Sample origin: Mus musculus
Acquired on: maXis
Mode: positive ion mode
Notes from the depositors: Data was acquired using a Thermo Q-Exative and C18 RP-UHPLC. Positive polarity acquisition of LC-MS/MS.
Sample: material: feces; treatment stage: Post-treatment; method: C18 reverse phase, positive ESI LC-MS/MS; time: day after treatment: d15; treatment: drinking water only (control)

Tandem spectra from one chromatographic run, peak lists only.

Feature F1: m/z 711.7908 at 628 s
{711.791:100;707.307:1;692.441:3;692.117:3;679.438:1;678.937:2;678.671:1;678.416:2;663.760:4;663.427:5;663.093:6;662.836:1;662.755:4;563.354:2;533.319:1;521.307:1;495.313:1;475.795:1;467.792:1;438.275:2;431.267:1;424.259:1;405.230:1;373.220:1;359.209:1;175.125:2;117.087:1;108.082:2}

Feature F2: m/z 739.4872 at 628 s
{737.479:55;736.466:100;736.127:84;735.795:96;679.437:48;663.106:50;621.395:73;606.378:37;577.351:38;549.336:59;519.818:38;519.309:82;505.320:46;490.298:45;461.274:50;448.280:35;447.277:54;438.269:39;435.246:41;432.249:97;410.244:41;409.249:51;403.735:36;403.235:69;389.238:47;381.229:37;380.233:42;374.211:48;345.199:45;186.117:47;117.086:43;99.077:40}

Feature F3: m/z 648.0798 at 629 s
{648.081:100;645.643:2;645.403:1;621.393:1;583.362:1;564.357:1;563.352:2;525.330:1;506.316:1;503.301:1;496.304:2;467.789:2;448.281:1;447.276:2;438.774:1;438.266:2;429.269:1;409.248:1;389.235:2;380.227:1;371.222:1;331.192:1;313.187:1;244.155:1;233.165:1;175.125:1;117.088:1}

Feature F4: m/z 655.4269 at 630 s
{653.410:35;524.822:31;518.824:55;518.329:42;505.311:46;496.813:35;496.307:66;491.298:39;489.801:34;489.299:91;467.289:57;460.785:69;460.279:76;447.275:66;438.771:46;438.274:42;433.260:76;431.763:52;431.257:100;409.751:35;409.252:57;403.248:30;402.744:61;402.240:60;389.233:71;380.232:35;375.218:69;373.222:63;371.225:32;344.204:32;331.196:32;313.184:30;255.145:32;233.163:31;175.126:45;117.087:77}

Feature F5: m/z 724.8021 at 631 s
{722.110:60;721.781:82;721.439:100;721.112:85;681.407:46;679.428:58;678.087:38;677.756:47;677.419:59;648.396:45;623.371:38;607.371:35;563.348:60;526.317:50;507.288:36;506.314:39;505.304:87;497.297:82;468.274:61;447.267:77;439.756:50;439.254:53;438.261:40;410.239:42;409.244:62;389.232:74;388.223:37;380.222:56;313.180:46;158.085:40}

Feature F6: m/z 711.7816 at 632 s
{711.782:100;695.421:1;679.428:1;663.419:1;663.084:1;662.747:2;637.382:1;591.360:1;563.350:1;533.322:1;505.312:1;504.302:1;475.782:1;475.282:1;467.282:1;463.267:1;447.273:1;446.268:1;438.265:1;417.240:1;409.248:1;405.227:1;389.232:1;388.729:1;388.223:1;380.230:1;351.207:1;313.182:1}

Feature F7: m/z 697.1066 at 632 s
{697.107:100;680.434:1;679.423:1;678.407:1;649.739:1;649.081:2;648.741:3;648.409:3;648.072:1;621.391:1;569.348:1;535.323:1;518.315:1;511.311:1;505.311:1;496.304:1;482.794:1;477.279:1;467.791:1;460.277:1;447.273:1;438.266:1;424.254:2;419.244:1;409.244:1;395.231:1;389.232:1;380.229:1;351.200:1;117.084:1}

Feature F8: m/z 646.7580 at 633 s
{622.394:32;621.388:82;564.349:30;563.349:67;525.326:45;505.312:72;496.814:28;496.306:33;467.790:58;467.287:53;448.274:30;447.271:100;438.268:64;409.745:35;409.246:68;400.238:29;389.234:78;380.226:70;331.191:32;313.183:48;117.085:43}

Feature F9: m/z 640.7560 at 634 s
{621.394:33;603.391:18;563.356:33;554.850:21;554.353:20;525.831:23;525.333:32;505.317:40;503.301:19;496.811:37;496.310:39;487.305:22;467.790:30;467.292:64;448.275:26;447.276:77;438.772:53;438.272:100;409.758:30;409.250:71;390.240:18;389.237:74;380.733:26;380.236:51;379.228:22;371.223:40;351.213:36;342.207:29;331.200:23;322.189:18;313.187:30;186.115:17;175.127:46;157.115:22;157.099:18;117.086:65}

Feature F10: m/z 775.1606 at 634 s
{775.161:100;773.477:1;755.490:1;753.480:1;727.131:2;726.801:4;726.466:5;726.130:3;721.118:2;712.116:2;711.793:1;699.435:1;697.114:3;696.789:1;680.433:1;663.089:1;648.423:1;582.349:1;570.840:2;570.332:1;549.338:1;533.826:1;525.327:2;475.280:1;461.265:2;439.262:2;438.274:1;432.750:1;432.252:1;424.757:1;381.214:1;364.730:1;342.203:1;338.190:1;175.125:2;115.080:1}

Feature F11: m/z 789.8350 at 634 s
{789.835:100;746.148:2;745.800:4;745.468:2;744.804:2;741.477:2;741.142:3;740.804:3;726.802:2;726.505:2;726.122:2;711.785:4;711.453:3;697.774:2;697.445:3;697.119:2;696.776:3;570.350:2;563.839:2;562.340:2;535.323:2;534.311:3;512.312:2;511.819:2;497.297:2;447.263:2;407.214:2;403.231:2;389.229:3;342.202:2;175.128:2;173.092:2;157.115:2;151.076:2;117.086:2;115.067:2}

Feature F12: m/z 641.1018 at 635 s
{621.409:29;603.392:30;554.362:30;525.343:38;506.329:25;505.325:60;503.309:23;496.823:45;496.321:35;468.301:28;467.798:46;467.297:63;466.296:23;458.294:24;447.285:65;439.281:26;438.779:56;438.277:67;410.261:30;409.759:35;409.259:81;408.252:26;390.247:28;389.243:100;380.740:41;380.240:85;371.235:36;351.218:51;342.212:30;322.196:28;313.191:57;233.169:30;186.119:27;175.130:31;157.118:35;117.089:39}

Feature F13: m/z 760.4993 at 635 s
{760.500:100;740.809:1;713.474:1;712.812:1;712.468:4;712.135:8;711.801:6;711.468:6;697.463:1;697.131:2;696.788:1;648.760:2;648.433:3;648.093:1;591.411:1;584.874:1;584.372:1;577.370:1;540.835:1;505.333:1;482.307:1;461.276:1;447.288:1;429.279:1;424.771:2;419.252:1;410.251:1;408.252:1;361.222:2;350.208:1;347.193:1;175.131:1;133.082:2;117.087:2;99.079:1}

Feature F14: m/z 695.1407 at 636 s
{693.447:25;693.198:39;692.938:21;692.456:24;679.444:34;649.095:38;648.766:75;648.430:97;648.094:100;621.407:19;593.375:25;563.367:28;511.326:35;496.321:21;482.806:20;482.306:23;477.297:19;467.299:22;453.789:18;453.287:64;447.287:34;438.781:19;438.280:24;419.252:24;409.759:18;409.259:22;395.244:38;389.244:23;380.238:24;366.222:22;186.120:23;117.087:30}

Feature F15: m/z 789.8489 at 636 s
{789.851:100;788.289:2;786.547:2;784.410:2;784.237:3;774.855:3;768.005:2;746.834:2;746.157:6;745.828:7;745.481:5;737.490:2;711.474:5;697.460:7;697.119:10;696.792:8;648.430:3;592.863:2;592.373:2;569.857:2;563.373:3;534.331:2;496.323:3;476.776:3;476.284:3;467.805:2;447.768:2;418.751:2;409.761:3;409.258:2;390.252:3;360.702:3;313.190:2;302.192:2;186.118:2;175.130:2}

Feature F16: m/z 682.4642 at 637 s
{682.464:100;679.457:2;678.709:1;667.931:1;665.438:1;663.452:1;663.124:1;662.792:1;607.399:1;576.375:1;549.352:1;505.331:1;491.322:1;489.318:1;467.808:1;460.298:2;447.291:2;445.276:1;433.284:2;429.283:1;409.268:1;380.246:2;373.233:2;371.241:1;357.218:1;313.201:1;175.131:2;157.122:1;117.092:1;99.082:1}

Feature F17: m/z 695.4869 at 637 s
{693.951:31;693.705:21;693.455:50;693.206:49;692.953:37;692.470:27;692.133:23;679.461:26;651.432:19;649.108:26;648.774:43;648.441:87;648.107:100;563.378:27;525.350:22;511.336:22;505.337:21;496.325:24;482.311:19;453.791:29;453.291:37;447.291:37;438.286:42;431.278:25;424.270:29;419.261:35;409.266:25;395.754:19;395.249:27;389.252:20;331.209:27;117.092:25}

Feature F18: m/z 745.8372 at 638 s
{745.838:100;743.186:1;743.011:1;726.818:2;726.721:1;723.493:2;698.147:3;697.807:5;697.469:7;697.138:8;696.805:9;682.796:1;682.150:2;679.457:1;648.107:1;621.403:1;593.374:1;563.371:2;497.319:1;496.328:1;491.323:1;489.325:1;482.814:1;477.295:1;475.304:2;468.294:1;453.284:2;424.272:2;419.262:1;381.251:1;366.233:1;317.198:1;166.128:1;157.123:1;157.104:1;117.092:2}

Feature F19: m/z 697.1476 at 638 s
{697.148:100;679.468:1;651.429:1;649.123:1;648.780:1;648.444:1;621.423:1;593.392:1;563.378:1;511.835:1;511.338:1;505.341:1;496.330:1;482.820:1;482.316:1;477.310:1;467.816:1;467.315:1;447.299:1;438.293:1;431.283:1;424.777:1;424.274:1;409.773:1;409.269:1;402.262:1;395.258:1;389.253:1;380.249:1;375.239:1;366.731:1;361.223:1;337.217:1;117.092:1}

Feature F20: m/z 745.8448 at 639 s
{745.846:100;737.515:1;704.724:1;698.476:2;697.822:2;697.480:6;697.144:6;696.812:6;666.449:1;621.428:1;545.367:1;526.857:1;518.352:1;505.336:1;497.825:1;482.326:1;468.308:1;447.300:1;446.794:1;431.280:2;417.265:2;410.262:1;409.268:1;408.266:1;395.252:1;381.242:1;380.249:1;361.219:1;352.216:1;347.204:1;337.219:1;233.179:1;157.126:1;99.082:1}

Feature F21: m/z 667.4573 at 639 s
{667.460:100;663.793:2;663.443:2;648.777:3;648.447:6;648.115:6;634.923:2;505.338:4;503.319:2;496.830:2;496.336:2;467.312:1;466.302:1;447.296:3;438.794:2;438.291:2;437.278:3;409.767:2;409.269:2;408.779:2;389.253:2;387.237:3;380.255:2;226.959:2;175.134:3;117.092:2}

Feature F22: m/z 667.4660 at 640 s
{667.468:100;662.201:1;648.787:5;648.457:5;648.119:3;621.432:3;563.391:2;505.344:2;496.341:2;467.818:2;467.316:2;447.300:2;438.796:2;438.296:3;409.779:2;409.274:2;389.260:2;380.246:2;351.235:3;313.204:2;158.966:2;117.091:2}

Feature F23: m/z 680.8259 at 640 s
{678.467:45;677.802:40;665.457:43;621.433:56;549.373:58;525.363:48;518.346:45;505.348:87;489.833:38;467.818:53;467.317:82;460.309:61;447.300:100;438.800:42;438.297:58;433.284:74;431.288:51;409.775:44;402.773:44;402.267:69;389.258:74;380.753:46;380.252:42;375.243:62;373.242:49;331.216:36;313.204:47;175.135:61;117.094:40}

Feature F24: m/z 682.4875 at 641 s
{682.488:100;679.479:1;665.469:1;607.421:1;549.382:1;525.369:1;491.337:1;489.336:1;467.823:1;460.818:1;460.317:1;447.305:1;438.302:1;433.292:1;431.799:1;431.288:1;409.280:1;402.273:1;389.264:1;375.248:1;373.248:1;371.255:1;331.221:1;175.137:1;117.095:1}

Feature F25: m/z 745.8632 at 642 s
{745.863:100;737.534:1;697.488:2;697.162:2;696.828:2;693.218:1;682.156:1;679.481:1;526.358:1;525.363:1;518.362:1;507.336:1;505.347:1;504.342:1;497.341:1;496.341:1;475.818:1;468.315:1;467.315:1;463.303:1;439.295:1;438.300:1;410.266:1;409.776:1;391.239:1;389.261:1;381.247:1;380.762:1;352.226:1;117.095:1}

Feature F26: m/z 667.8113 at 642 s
{667.811:100;648.799:1;648.121:1;621.443:1;563.400:1;505.352:1;496.340:1;467.825:1;467.322:1;448.309:1;447.310:2;438.804:1;438.298:2;410.288:1;409.277:2;389.261:3;380.257:2;371.248:1;313.207:1;186.129:1;175.138:1}

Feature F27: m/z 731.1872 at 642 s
{731.187:100;726.191:1;683.821:1;683.486:1;683.146:2;682.819:4;682.486:4;682.150:3;679.485:1;667.801:1;667.476:1;621.439:1;579.386:1;563.392:1;562.385:1;533.369:1;505.351:1;496.343:1;475.821:1;447.312:1;446.299:2;438.301:1;431.290:1;424.282:1;417.780:1;417.277:1;409.277:1;389.264:1;380.258:1;344.228:1;233.184:1;117.094:1;115.079:1}

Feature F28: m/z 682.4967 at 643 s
{682.497:100;680.497:1;679.497:1;665.476:1;621.450:1;607.434:1;563.400:1;549.391:1;547.387:1;505.354:1;496.346:1;491.337:1;489.847:1;489.343:1;467.329:1;460.326:1;447.312:1;438.804:1;438.309:1;433.299:1;431.800:1;431.300:1;409.285:1;402.277:1;389.271:1;380.264:1;373.251:1;351.243:1;313.212:1;117.097:1}

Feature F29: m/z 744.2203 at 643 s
{741.534:42;741.198:59;741.011:64;740.870:67;740.531:73;740.191:54;737.540:62;697.500:40;697.167:49;696.838:56;681.477:45;667.834:48;555.392:42;526.366:42;497.340:50;496.352:36;468.324:100;467.329:42;447.314:52;439.801:51;439.302:49;438.816:38;438.308:45;410.280:51;409.288:62;391.244:42;389.273:38;388.264:37;381.755:42;381.262:36;380.260:81;351.245:39;313.212:38;117.095:46}

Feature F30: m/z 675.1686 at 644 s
{672.822:36;671.726:32;563.403:38;554.388:37;547.396:35;525.376:40;505.362:41;496.845:29;496.354:47;491.340:39;489.844:42;489.340:100;467.834:61;467.333:62;460.826:37;460.321:65;447.318:94;438.811:38;438.305:34;433.301:39;431.793:44;431.297:44;409.786:56;409.286:100;402.275:98;389.270:50;380.267:67;375.250:46;373.251:50;371.259:30;351.239:29;344.230:41;313.214:35;215.160:29;175.144:38;117.098:87}

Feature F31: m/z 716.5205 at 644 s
{716.521:100;714.989:2;712.878:2;697.512:3;697.172:2;685.493:2;679.480:2;668.825:3;668.485:5;668.159:13;667.819:15;667.484:6;621.454:2;583.426:2;569.907:2;563.407:2;518.361:2;511.359:2;477.326:2;467.831:2;438.811:2;409.282:2;395.263:2;389.269:2;380.261:3;366.246:3;331.219:2;313.219:2;195.164:2;175.135:2;117.096:3}

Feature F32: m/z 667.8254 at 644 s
{667.825:100;622.452:1;621.453:1;583.425:1;563.406:1;554.401:1;525.880:1;525.378:1;505.360:1;496.858:1;496.353:1;467.837:1;467.335:1;447.316:2;438.810:1;438.311:1;409.788:1;409.285:2;389.271:2;380.265:1;351.242:1;313.213:1;186.133:1;175.142:1;117.099:1}

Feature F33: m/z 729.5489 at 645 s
{726.531:20;683.167:28;682.836:42;682.498:94;682.166:100;679.493:27;621.446:24;563.407:21;533.375:24;505.362:30;504.849:25;504.354:24;496.859:18;475.329:26;463.308:27;447.312:31;446.305:36;438.314:20;417.286:37;409.287:28;405.265:18;389.273:27;388.767:29;388.263:28;359.238:20;186.133:29;117.095:25}

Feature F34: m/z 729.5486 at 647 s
{727.199:24;726.527:24;726.195:29;725.855:31;695.490:33;683.161:35;682.837:76;682.501:100;682.166:52;679.493:27;533.380:35;525.375:22;504.353:33;475.831:22;475.332:47;467.332:25;466.323:26;463.310:30;460.329:24;447.314:31;446.308:40;438.307:37;417.794:24;417.289:30;409.789:22;409.290:21;405.271:27;388.258:39}

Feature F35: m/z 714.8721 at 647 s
{712.193:9;711.857:9;711.515:13;711.282:8;679.500:13;668.820:9;668.494:17;668.157:51;667.824:100;667.489:95;651.465:8;569.406:8;511.861:9;511.360:10;482.338:12;467.336:19;453.319:23;447.323:13;438.307:16;424.293:8;409.286:12;395.273:9;389.272:16;366.250:12;361.238:10;342.237:9;175.142:11;117.097:12}

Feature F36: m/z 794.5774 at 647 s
{794.579:100;750.486:2;746.888:3;746.541:4;746.286:2;746.205:5;745.882:6;745.537:4;740.188:2;737.531:2;731.547:3;731.207:2;717.184:3;716.536:3;716.192:3;712.549:2;701.512:3;682.827:3;682.505:3;682.157:5;668.170:4;667.831:2;667.492:2;621.441:2;577.402:3;555.393:2;519.358:3;489.854:2;489.332:2;481.326:2;463.307:3;409.283:3;380.262:3;345.212:2;177.120:2;117.096:2}

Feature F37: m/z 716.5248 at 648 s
{716.526:100;709.508:1;668.832:1;668.491:2;668.157:5;667.822:3;667.487:2;651.465:1;563.409:1;547.393:1;511.354:1;505.365:1;482.339:1;477.327:1;453.315:1;447.318:1;438.309:1;424.294:2;419.284:1;409.290:1;395.775:1;395.269:1;389.270:1;375.254:1;371.264:1;361.241:1;117.097:1}

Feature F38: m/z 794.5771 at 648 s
{794.579:100;785.196:2;785.080:2;779.039:2;774.878:2;757.357:2;751.553:2;750.570:3;746.882:4;746.530:3;746.211:3;745.887:5;745.537:3;730.863:4;717.193:3;716.858:4;716.513:2;716.186:4;708.669:2;701.845:2;682.169:2;668.497:2;667.825:3;667.497:3;653.436:3;552.364:2;541.377:2;505.371:2;504.366:3;467.328:4;454.306:2;396.250:3;388.259:3;374.239:3;342.738:3;316.199:2}

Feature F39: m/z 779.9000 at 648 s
{779.901:100;760.883:3;754.545:2;732.529:3;732.201:3;731.871:9;731.712:2;731.529:14;731.198:12;730.869:9;721.508:2;716.852:3;716.505:7;716.182:4;701.513:3;695.497:3;668.491:4;668.161:7;667.823:8;667.487:5;606.423:2;563.407:2;555.894:2;548.390:4;497.346:3;489.340:2;467.330:4;463.321:2;460.317:3;447.321:2;438.812:2;438.307:2;434.306:2;409.282:3;405.265:2;133.093:2}

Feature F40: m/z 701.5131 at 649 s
{701.513:100;699.487:2;697.838:4;682.987:3;682.827:3;682.505:5;682.165:3;681.985:2;665.477:2;622.466:2;563.402:4;496.351:2;460.325:2;459.319:2;447.311:2;438.312:2;433.292:3;431.297:2;409.290:2;402.785:2;389.267:2;373.253:2;322.722:2;313.215:2;255.172:2;224.176:3;158.974:3;157.113:2;117.097:2}
